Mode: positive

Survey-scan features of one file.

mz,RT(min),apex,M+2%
731.290,10.58,4.3e1,-
540.297,10.58,2.0e1,-
158.003,10.58,1.1e1,-
701.346,10.59,1.8e1,-
258.900,10.59,1.3e1,-
695.407,10.60,3.6e1,-
140.996,10.61,2.4e1,-
367.636,10.61,1.4e1,-
366.147,10.62,1.6e1,-
730.282,10.63,6.9e1,-
354.279,10.63,4.6e1,-
154.996,10.63,2.0e1,-
115.966,10.64,3.6e1,-
241.889,10.64,1.9e1,-
468.319,10.64,1.2e1,-
335.257,10.67,4.0e1,-
694.397,10.68,8.0e1,-
700.360,10.68,6.9e1,-
367.148,10.69,3.1e1,-
130.968,10.70,4.1e1,-
139.989,10.71,3.4e1,-
110.019,10.71,3.9e1,-
492.283,10.71,1.7e1,-
112.518,10.72,1.5e1,-
159.972,10.72,1.5e1,-
115.965,10.73,2.6e1,-
617.269,10.73,1.7e1,-
111.521,10.76,2.6e1,-
145.932,10.76,1.6e1,-
141.961,10.76,6.0e1,-
186.961,10.77,4.5e1,-
117.960,10.77,1.5e1,-
101.071,10.78,1.3e1,-
540.310,10.79,2.0e1,-
111.982,10.79,2.0e1,-
112.962,10.80,2.1e1,-
140.992,10.81,2.0e1,-
143.961,10.82,3.6e1,-
154.990,10.82,1.9e1,-
182.982,10.83,2.1e1,-
186.956,10.84,4.1e1,-
113.015,10.84,1.6e1,-
112.517,10.85,1.6e1,-
115.965,10.87,2.8e1,-
139.989,10.89,3.7e1,-
520.266,10.90,1.8e1,-
169.972,10.90,1.3e1,-
141.958,10.91,4.7e1,-
143.959,10.91,2.5e1,-
186.959,10.93,4.9e1,-
158.005,10.93,1.4e1,-
159.971,10.93,1.4e1,-
141.961,10.94,6.3e1,-
154.996,10.95,1.4e1,-
186.964,10.96,3.8e1,-
139.987,10.97,3.9e1,-
278.217,10.98,4.6e1,-
159.966,11.00,1.5e1,-
117.957,11.01,1.2e1,-
144.983,11.02,1.1e1,-
113.965,11.04,5.8e1,-
112.516,11.04,1.6e1,-
100.509,11.04,4.1e1,-
139.988,11.04,4.0e1,-
184.989,11.04,2.6e1,-
169.979,11.04,1.2e1,-
112.959,11.04,1.2e1,-
128.954,11.05,3.8e1,-
143.956,11.05,2.9e1,-
577.281,11.06,1.7e1,-
243.879,11.07,1.4e1,-
130.966,11.08,4.2e1,-
145.942,11.08,1.8e1,-
143.964,11.09,3.0e1,-
115.965,11.09,2.4e1,-
182.973,11.11,2.3e1,-
140.995,11.12,2.4e1,-
186.959,11.15,4.4e1,-
334.244,11.15,2.6e1,-
159.968,11.15,1.5e1,-
111.983,11.15,3.1e1,-
139.988,11.16,4.2e1,-
184.990,11.17,3.0e1,-
101.074,11.17,1.5e1,-
291.195,11.18,1.2e1,-
130.967,11.19,3.2e1,-
117.957,11.19,1.6e1,-
469.241,11.20,1.2e1,-
182.960,11.20,1.2e1,-
141.962,11.20,5.7e1,-
527.240,11.22,3.6e1,-
522.347,11.22,3.4e1,-
113.017,11.22,1.7e1,-
334.249,11.23,3.4e1,-
479.301,11.23,3.0e1,-
111.519,11.24,3.8e1,-
505.255,11.24,3.6e1,-
145.955,11.24,1.5e1,-
542.329,11.25,2.5e1,-
112.517,11.25,2.1e1,-
140.998,11.27,1.9e1,-
528.236,11.27,1.8e1,-
110.018,11.29,4.1e1,-
186.962,11.29,3.9e1,-
112.961,11.31,1.2e1,-
101.074,11.31,1.2e1,-
139.992,11.31,3.3e1,-
115.965,11.31,3.3e1,-
100.011,11.31,1.6e1,-
561.287,11.32,1.7e1,-
542.314,11.35,2.8e1,-
580.287,11.35,2.4e1,-
353.272,11.36,5.6e1,-
632.205,11.36,1.9e1,-
287.628,11.36,1.4e1,-
101.070,11.37,1.3e1,-
538.299,11.37,1.5e1,-
143.963,11.38,3.4e1,-
579.285,11.41,7.6e1,-
141.961,11.41,5.8e1,-
184.989,11.41,3.0e1,-
537.306,11.42,4.2e1,-
261.221,11.42,2.2e1,-
532.347,11.42,1.8e1,-
523.287,11.42,1.6e1,-
353.266,11.42,5.5e1,-
596.315,11.42,1.4e1,-
482.315,11.42,1.2e1,-
261.227,11.43,1.7e1,-
101.073,11.43,1.2e1,-
110.017,11.44,3.6e1,-
580.284,11.44,2.1e1,-
497.305,11.44,1.7e1,-
128.953,11.46,3.9e1,-
138.981,11.46,1.3e1,-
487.235,11.47,4.4e1,-
601.266,11.47,2.0e1,-
487.242,11.48,3.8e1,-
523.292,11.48,2.5e1,-
113.014,11.48,1.9e1,-
561.257,11.48,1.4e1,-
522.303,11.49,7.0e1,-
143.959,11.49,3.3e1,-
144.985,11.49,1.5e1,-
139.986,11.50,4.6e1,-
101.070,11.50,1.2e1,-
335.255,11.51,4.7e1,-
140.998,11.52,2.3e1,-
241.884,11.52,1.8e1,-
115.966,11.53,3.2e1,-
141.962,11.53,5.6e1,-
112.519,11.53,2.2e1,-
505.261,11.53,2.1e1,-
333.245,11.54,3.6e1,-
100.011,11.54,1.6e1,-
543.340,11.54,1.3e1,-
412.210,11.54,1.2e1,-
522.331,11.55,4.5e1,-
469.240,11.56,4.2e1,-
619.265,11.57,1.3e1,-
186.969,11.58,4.4e1,-
143.963,11.59,2.8e1,-
542.323,11.59,3.2e1,-
115.963,11.59,2.7e1,-
143.958,11.60,2.9e1,-
261.226,11.60,2.0e1,-
470.248,11.61,1.3e1,-
335.262,11.62,6.9e1,-
487.249,11.63,7.6e1,-
469.234,11.63,4.1e1,-
527.235,11.63,3.7e1,-
354.275,11.63,2.0e1,-
334.246,11.63,1.5e1,-
169.980,11.63,1.5e1,-
261.221,11.64,2.6e1,-
113.019,11.64,2.0e1,-
101.069,11.64,1.7e1,-
537.302,11.65,7.8e1,-
507.263,11.66,2.2e1,-
101.073,11.67,1.5e1,-
111.521,11.68,3.2e1,-
579.283,11.69,3.9e1,-
157.085,11.70,1.2e1,-
112.516,11.72,2.1e1,-
580.285,11.73,1.2e1,-
139.988,11.75,5.2e1,-
112.519,11.75,2.4e1,-
184.986,11.75,3.5e1,-
597.305,11.75,2.2e1,-
138.973,11.76,1.2e1,-
112.957,11.78,1.4e1,-
143.961,11.79,4.6e1,-
113.017,11.79,2.1e1,-
522.280,11.80,2.0e1,-
337.270,11.80,2.8e1,-
145.955,11.81,1.8e1,-
241.884,11.82,2.2e1,-
140.995,11.83,2.4e1,-
110.018,11.84,4.2e1,-
597.298,11.84,1.9e1,-
142.989,11.84,1.9e1,-
112.518,11.84,1.8e1,-
159.971,11.84,1.3e1,-
619.278,11.85,1.8e1,-
158.963,11.86,7.2e1,-
184.984,11.86,4.4e1,-
128.954,11.86,3.3e1,-
141.964,11.87,6.6e1,-
522.293,11.87,2.4e1,-
496.336,11.89,3.0e1,-
140.999,11.89,2.9e1,-
111.522,11.91,3.9e1,-
159.968,11.91,1.3e1,-
130.967,11.92,2.3e1,-
154.992,11.93,1.7e1,-
140.964,11.95,1.3e1,-
128.954,11.96,2.7e1,-
572.439,12.00,1.5e1,-
184.989,12.02,3.7e1,-
503.340,12.02,1.8e1,-
101.071,12.02,1.2e1,-
143.958,12.02,4.1e1,-
528.409,12.02,3.5e1,-
533.365,12.02,3.0e1,-
130.968,12.02,2.4e1,-
322.296,12.02,1.6e1,-
484.384,12.03,5.9e1,-
117.958,12.03,2.0e1,-
441.359,12.03,1.5e1,-
366.324,12.04,3.5e1,-
149.954,12.04,1.5e1,-
154.965,12.04,1.4e1,-
402.291,12.05,4.7e1,-
358.267,12.05,4.2e1,-
137.965,12.05,1.5e1,-
534.384,12.05,1.2e1,-
459.325,12.06,2.5e1,-
379.308,12.08,6.5e1,-
269.210,12.08,3.3e1,-
352.309,12.08,2.4e1,-
489.335,12.09,7.0e1,-
184.986,12.09,4.4e1,-
157.084,12.09,1.5e1,-
489.344,12.10,4.7e1,-
423.334,12.10,3.3e1,-
157.998,12.10,1.2e1,-
415.306,12.11,5.1e1,-
100.507,12.11,4.7e1,-
380.329,12.11,3.4e1,-
145.960,12.11,2.2e1,-
397.332,12.11,1.6e1,-
396.334,12.12,4.8e1,-
143.962,12.12,4.7e1,-
402.295,12.13,4.6e1,-
410.347,12.13,4.2e1,-
140.952,12.13,1.4e1,-
169.979,12.13,1.3e1,-
117.958,12.13,1.2e1,-
327.262,12.13,2.9e1,-
115.964,12.13,2.7e1,-
159.969,12.14,1.3e1,-
110.018,12.17,4.1e1,-
111.519,12.17,3.6e1,-
186.958,12.17,3.3e1,-
371.281,12.19,5.5e1,-
277.184,12.19,3.1e1,-
523.349,12.20,1.5e1,-
498.358,12.20,1.5e1,-
243.888,12.20,1.5e1,-
327.248,12.22,4.4e1,-
141.963,12.23,7.3e1,-
488.347,12.23,1.2e1,-
145.956,12.24,1.9e1,-
184.987,12.25,5.4e1,-
130.968,12.25,2.2e1,-
283.222,12.26,1.7e1,-
139.988,12.27,6.3e1,-
101.508,12.27,1.2e1,-
112.517,12.28,2.5e1,-
113.017,12.28,2.3e1,-
154.965,12.28,1.6e1,-
522.355,12.29,5.5e1,-
349.296,12.29,1.5e1,-
241.889,12.30,2.6e1,-
100.010,12.30,1.7e1,-
523.364,12.31,2.1e1,-
223.988,12.34,1.9e1,-
101.075,12.37,1.5e1,-
111.985,12.38,1.2e1,-
144.986,12.38,1.2e1,-
113.965,12.39,4.8e1,-
128.951,12.40,2.2e1,-
101.070,12.40,2.0e1,-
158.966,12.41,5.6e1,-
154.970,12.41,2.7e1,-
138.981,12.41,1.8e1,-
335.261,12.41,1.4e1,-
258.894,12.41,1.2e1,-
137.966,12.41,1.5e1,-
117.959,12.42,1.4e1,-
100.012,12.45,1.7e1,-
241.885,12.46,2.7e1,-
158.963,12.51,5.7e1,-
522.361,12.51,4.7e1,-
115.966,12.52,3.6e1,-
186.984,12.54,2.1e1,-
145.957,12.54,2.1e1,-
143.961,12.55,4.9e1,-
113.963,12.55,4.1e1,-
113.016,12.55,2.9e1,-
179.002,12.55,1.2e1,-
523.373,12.56,1.7e1,-
522.352,12.57,7.2e1,-
149.023,12.57,2.4e1,-
117.966,12.58,1.2e1,-
205.080,12.59,1.3e1,-
144.980,12.59,1.2e1,-
154.969,12.61,2.1e1,-
182.965,12.62,3.7e1,-
137.965,12.62,1.4e1,-
110.018,12.63,3.5e1,-
165.990,12.63,2.6e1,-
125.971,12.63,1.7e1,-
301.140,12.63,4.6e1,-
182.960,12.65,4.4e1,-
113.965,12.65,4.2e1,-
145.953,12.65,2.3e1,-
130.967,12.65,1.8e1,-
142.986,12.66,1.9e1,-
115.968,12.68,2.8e1,-
223.992,12.68,2.3e1,-
138.980,12.68,1.3e1,-
153.959,12.69,1.2e1,-
301.149,12.70,1.9e1,-
473.348,12.71,4.2e1,-
111.522,12.72,4.6e1,-
243.888,12.72,2.5e1,-
140.994,12.73,3.6e1,-
186.988,12.74,2.4e1,-
145.961,12.74,1.7e1,-
101.070,12.74,1.4e1,-
144.983,12.74,1.3e1,-
165.986,12.74,2.4e1,-
184.985,12.75,5.8e1,-
111.520,12.77,5.3e1,-
115.966,12.77,3.8e1,-
223.988,12.77,3.3e1,-
430.322,12.78,2.2e1,-
139.989,12.79,7.8e1,-
407.347,12.79,1.4e1,-
385.295,12.81,2.6e1,-
125.965,12.82,1.3e1,-
429.319,12.83,5.2e1,-
110.019,12.84,3.6e1,-
101.008,12.85,1.2e1,-
165.987,12.86,2.3e1,-
156.992,12.86,1.4e1,-
145.959,12.87,2.1e1,-
128.952,12.87,2.0e1,-
473.346,12.87,1.9e1,-
158.961,12.88,3.6e1,-
243.885,12.88,2.6e1,-
113.017,12.89,3.5e1,-
157.084,12.89,1.2e1,-
141.962,12.90,5.4e1,-
140.989,12.90,3.4e1,-
223.991,12.90,2.7e1,-
313.907,12.90,1.4e1,-
385.294,12.91,4.7e1,-
363.312,12.91,1.9e1,-
101.010,12.91,1.2e1,-
186.976,12.92,4.4e1,-
113.964,12.94,3.8e1,-
158.964,12.95,3.7e1,-
386.290,12.95,1.4e1,-
143.961,12.97,6.3e1,-
178.991,12.98,1.2e1,-
101.510,12.98,1.2e1,-
115.965,13.01,3.5e1,-
258.895,13.01,1.2e1,-
100.015,13.01,2.2e1,-
429.321,13.03,2.3e1,-
101.070,13.03,2.3e1,-
137.964,13.04,1.3e1,-
341.268,13.07,3.6e1,-
165.989,13.07,3.4e1,-
125.969,13.07,1.3e1,-
241.881,13.08,2.6e1,-
256.920,13.08,1.3e1,-
111.976,13.10,1.2e1,-
186.975,13.11,4.8e1,-
128.953,13.11,1.9e1,-
113.015,13.12,3.2e1,-
182.966,13.13,5.3e1,-
101.073,13.14,2.3e1,-
125.972,13.14,1.3e1,-
143.963,13.15,5.9e1,-
140.994,13.15,4.8e1,-
144.982,13.15,1.8e1,-
117.960,13.15,1.7e1,-
